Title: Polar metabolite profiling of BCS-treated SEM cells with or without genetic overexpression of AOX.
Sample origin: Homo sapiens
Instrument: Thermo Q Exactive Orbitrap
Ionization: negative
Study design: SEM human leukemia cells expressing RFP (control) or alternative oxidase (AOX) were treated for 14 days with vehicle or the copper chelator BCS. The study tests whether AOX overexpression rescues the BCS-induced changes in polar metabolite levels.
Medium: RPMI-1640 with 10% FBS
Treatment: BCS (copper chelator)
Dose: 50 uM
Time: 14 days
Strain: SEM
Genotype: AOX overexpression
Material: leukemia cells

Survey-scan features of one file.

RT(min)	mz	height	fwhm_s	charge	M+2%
0.27	94.980	1.7e6	9	-	-
0.29	91.022	1.6e6	19	-	-
0.41	94.980	1.7e6	7	-	-
0.69	91.022	1.8e6	23	-	-
0.79	94.980	1.8e6	28	-	-
0.91	91.022	1.6e6	10	-	-
1.37	94.980	1.8e6	19	-	-
1.39	91.022	1.7e6	25	-	-
1.47	94.980	1.9e6	6	-	-
1.52	91.022	1.9e6	35	-	-
1.71	484.305	2.3e6	6	1	-
1.73	885.555	1.0e7	7	1	22
1.73	883.540	1.9e6	7	1	-
1.75	339.200	8.7e6	6	1	4
1.75	654.304	7.2e6	6	1	5
1.75	325.184	4.0e7	7	1	4
1.75	788.550	5.9e6	9	1	14
1.75	312.291	2.1e6	7	-	-
1.77	311.168	5.2e7	8	1	5
1.77	284.259	3.3e6	6	1	-
1.78	297.153	2.7e7	8	1	4
1.78	283.264	1.9e7	7	1	3
1.80	766.545	2.3e6	13	1	-
1.83	255.233	2.4e7	9	1	1
1.83	847.006	1.7e7	9	1	22
1.83	349.009	2.8e6	9	1	-
1.83	180.012	2.1e6	10	-	-
1.83	227.201	1.5e6	9	-	-
1.85	379.006	3.2e8	8	1	8
1.85	422.996	3.2e8	8	1	7
1.85	226.018	7.1e7	9	1	5
1.85	333.013	4.3e7	8	1	11
1.85	306.985	2.8e7	8	1	8
1.85	350.975	2.7e7	9	1	8
1.85	347.034	6.1e6	8	1	3
1.85	364.986	4.7e6	8	1	11
1.85	454.968	4.5e6	9	1	20
1.85	332.006	3.6e6	9	-	-
1.85	265.028	1.5e6	9	-	-
1.85	153.997	4.5e7	12	1	4
1.85	242.013	2.0e7	9	1	4
1.85	152.989	6.2e6	12	1	6
1.85	169.992	2.4e6	13	-	-
1.85	260.992	1.6e6	9	1	9
1.85	846.593	1.5e6	15	1	-
1.87	408.980	2.0e6	9	1	-
1.87	276.987	1.4e6	9	1	-
1.88	374.245	4.2e6	8	1	-
1.88	820.575	2.4e6	19	1	-
1.89	293.176	4.3e6	8	1	-
1.89	274.002	1.8e6	6	1	-
1.90	309.170	1.9e6	8	1	-
1.92	199.170	1.4e6	12	1	-
1.95	547.962	1.1e7	10	1	41
1.95	763.566	1.4e6	13	1	16
2.00	171.139	3.1e6	10	1	-
2.02	157.123	1.2e7	7	1	-
2.07	333.091	5.0e6	6	1	4
2.07	289.101	1.7e6	6	1	-
2.07	192.049	7.4e6	9	1	5
2.07	165.041	2.6e6	9	1	11
2.10	143.108	5.0e6	10	1	-
2.17	94.980	2.1e6	22	-	-
2.19	242.176	3.2e7	6	1	1
2.20	91.022	1.8e6	28	-	-
2.22	129.092	5.2e6	7	1	-
2.22	457.053	2.2e6	7	1	8
2.25	153.023	1.7e6	9	1	5
2.25	138.020	1.6e6	7	-	-
2.30	228.160	3.8e6	6	1	-
2.32	503.980	3.1e6	6	1	8
2.32	277.029	1.5e6	6	1	3
2.32	155.986	3.2e7	6	1	32
2.32	115.076	7.8e6	6	1	-
2.32	125.988	6.9e6	6	1	31
2.32	199.975	5.6e6	6	1	33
2.32	236.002	4.2e6	6	1	4
2.32	161.036	4.0e6	7	1	-
2.32	192.012	3.0e6	6	1	-
2.32	129.056	2.9e6	6	1	-
2.32	141.983	2.8e6	6	1	31
2.32	177.030	1.7e6	7	1	-
2.35	135.056	3.4e7	6	1	-
2.35	259.030	7.6e6	6	2	-
2.35	379.006	2.9e6	3	1	13
2.35	422.996	2.8e6	3	1	7
2.35	237.051	2.5e6	3	1	-
2.35	165.067	2.4e6	6	-	-
2.42	94.980	2.0e6	8	-	-
2.55	381.981	1.8e6	14	1	8
2.62	91.022	2.3e6	26	1	3
2.65	138.019	2.1e6	14	-	-
2.77	170.001	9.6e6	15	1	31
2.82	147.020	2.7e6	84	-	-
2.85	138.020	2.5e6	20	-	-
2.85	161.989	1.7e6	85	-	-
2.90	120.999	1.0e7	42	-	-
2.90	149.997	3.5e6	82	-	-
2.92	259.030	4.5e6	27	-	-
2.92	150.002	1.5e6	91	-	-
2.95	150.990	2.0e6	84	-	-
3.00	446.971	1.7e7	56	1	8
3.00	178.992	7.3e7	84	1	5
3.00	148.994	4.4e7	90	-	-
3.00	222.982	2.1e7	58	1	5
3.00	193.008	1.1e7	134	-	-
3.00	164.989	5.9e6	93	1	-
3.03	366.970	2.1e6	17	-	-
3.03	121.029	1.7e6	26	-	-
3.05	94.980	2.1e6	12	-	-
3.08	91.022	1.8e6	9	-	-
3.28	396.998	1.7e6	37	-	-
3.30	120.999	9.5e6	17	-	-
3.30	319.969	4.6e6	13	1	8
3.30	124.991	2.7e6	7	-	-
3.30	170.009	1.6e6	15	-	-
3.32	410.960	1.9e7	15	1	8
3.33	381.970	4.3e6	24	-	-
3.33	94.980	2.4e6	47	-	-
3.35	110.991	3.1e6	9	-	-
3.43	458.909	2.1e7	37	1	17
3.45	138.986	2.5e6	9	-	-
3.50	110.991	5.6e6	9	-	-
3.50	124.994	2.8e6	12	-	-
3.53	365.975	7.4e6	32	1	-
3.53	274.984	1.7e6	27	-	-
3.53	854.887	1.5e6	19	-	-
3.60	426.937	1.7e8	45	1	13
3.60	292.964	8.3e6	53	-	-
3.60	338.957	4.5e6	40	-	-
3.60	382.947	2.0e6	51	-	-
3.60	136.994	1.4e6	25	-	-
3.65	129.019	8.5e6	13	1	-
3.67	126.968	8.9e6	71	-	-
3.67	120.999	7.7e6	18	-	-
3.70	228.951	9.5e6	44	-	-
3.70	139.989	2.7e6	7	-	-
3.70	289.953	2.3e6	49	1	-
3.72	184.961	6.4e7	68	1	-
3.72	154.963	2.2e7	68	-	-
3.72	110.991	1.1e7	13	-	-
3.72	123.009	2.0e6	59	-	-
3.75	394.992	3.8e6	7	-	-
3.81	291.956	1.5e6	50	-	-
3.82	155.992	2.9e6	10	-	-
3.82	151.981	2.9e6	13	-	-
3.82	170.958	1.9e6	50	-	-
3.84	110.991	1.5e7	9	-	-
3.84	395.169	1.5e6	7	-	-
3.89	186.957	5.9e6	63	-	-
3.92	107.991	4.1e6	32	-	-
3.92	398.956	1.9e6	14	-	-
3.97	110.991	2.0e7	9	-	-
3.97	139.989	9.3e6	13	-	-
3.97	87.996	1.4e6	13	-	-
4.01	822.913	4.4e6	60	1	-
4.01	394.752	2.2e6	5	-	-
4.06	258.003	2.8e6	17	-	-
4.06	87.996	1.9e6	6	-	-
4.06	153.988	1.7e6	6	-	-
4.09	258.095	2.3e6	7	-	-
4.09	395.181	1.8e6	7	-	-
4.11	94.996	2.1e6	18	-	-
4.11	123.986	2.1e6	47	-	-
4.14	142.963	2.8e6	63	-	-
4.14	156.959	2.2e6	66	-	-
4.16	258.009	4.3e6	13	-	-
4.16	398.960	2.8e6	18	-	-
4.16	155.966	2.0e6	50	-	-
4.16	87.996	1.9e6	6	-	-
4.18	394.759	2.5e6	16	-	-
4.19	123.999	2.9e6	18	-	-
4.19	106.995	2.4e6	6	-	-
4.19	201.001	2.0e6	13	-	-
4.19	258.998	1.4e6	12	-	-
4.26	110.991	2.5e7	6	-	-
4.26	394.992	9.1e6	31	-	-
4.26	124.994	7.2e6	126	-	-
4.26	94.996	2.1e6	9	-	-
4.28	122.991	3.4e7	32	-	-
4.28	153.988	2.2e6	15	-	-
4.28	106.996	2.2e6	10	-	-
4.28	823.914	1.7e6	13	-	-
4.31	201.001	2.0e6	10	-	-
4.36	382.965	2.9e6	7	-	-
4.36	259.970	2.5e6	6	-	-
4.36	257.955	1.6e6	6	-	-
4.38	395.924	1.4e6	12	-	-
4.38	257.873	4.8e6	10	-	-
4.38	225.997	2.6e6	19	-	-
4.38	94.996	2.4e6	9	-	-
4.40	394.944	1.6e7	9	-	-
4.40	257.944	2.2e6	10	-	-
4.40	257.937	1.6e6	9	-	-
4.41	135.986	4.8e6	120	-	-
4.41	202.987	1.7e6	29	-	-
4.41	112.987	1.6e6	35	-	-
4.43	140.982	1.1e7	37	-	-
4.43	230.981	5.1e6	11	-	-
4.43	106.996	2.7e6	6	-	-
